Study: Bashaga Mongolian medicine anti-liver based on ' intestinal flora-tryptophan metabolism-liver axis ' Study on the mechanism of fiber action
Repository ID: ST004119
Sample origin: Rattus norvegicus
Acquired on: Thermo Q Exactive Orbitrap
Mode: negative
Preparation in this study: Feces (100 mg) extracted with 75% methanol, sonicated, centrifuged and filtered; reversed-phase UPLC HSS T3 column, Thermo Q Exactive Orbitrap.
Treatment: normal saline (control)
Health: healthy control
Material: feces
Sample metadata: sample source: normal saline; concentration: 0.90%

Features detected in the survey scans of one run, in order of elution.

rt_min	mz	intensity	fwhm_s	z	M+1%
11.39	216.8799	4.2e5	32	-	-
11.39	249.9967	2.8e5	47	-	-
11.39	160.0241	2.5e5	58	-	-
11.39	115.9229	2.2e5	90	-	-
11.39	133.9224	2.1e5	49	-	-
11.39	264.9445	2.0e5	24	-	-
11.39	121.0283	1.9e5	64	-	-
11.39	248.9217	1.9e5	28	-	-
11.39	218.8759	1.8e5	36	-	-
11.39	134.8640	1.5e5	38	-	-
11.39	178.8428	1.3e5	38	-	-
11.39	245.9035	1.1e5	13	-	-
11.39	147.9619	9.6e4	11	-	-
11.39	245.0026	9.4e4	13	-	-
11.39	137.9656	9.1e4	15	-	-
11.39	169.8333	7.9e4	11	-	-
11.39	463.2892	7.7e4	19	-	-
11.39	199.9110	7.3e4	13	-	-
11.39	339.1997	7.2e4	13	-	-
11.39	161.9091	4.2e4	26	-	-
11.39	116.9608	4.0e4	45	-	-
11.39	451.0865	3.0e4	24	-	-
11.39	100.9343	2.9e4	15	-	-
11.42	396.1461	2.8e5	32	-	-
11.42	115.9154	2.7e5	41	-	-
11.42	102.9307	2.7e5	38	-	-
11.42	549.0861	1.6e5	6	-	-
11.42	379.1564	1.3e5	22	-	-
11.42	573.4519	1.2e5	41	-	-
11.42	115.8868	1.2e5	11	-	-
11.42	497.2944	1.0e5	17	-	-
11.42	495.2785	9.5e4	11	-	-
11.42	115.9529	9.4e4	34	-	-
11.42	411.0938	3.3e4	28	-	-
11.42	117.9309	3.2e4	30	-	-
11.46	146.9208	2.8e5	11	-	-
11.46	115.9237	2.8e5	62	-	-
11.46	115.9161	2.3e5	30	-	-
11.46	134.8991	1.6e5	32	-	-
11.46	177.9077	1.2e5	26	-	-
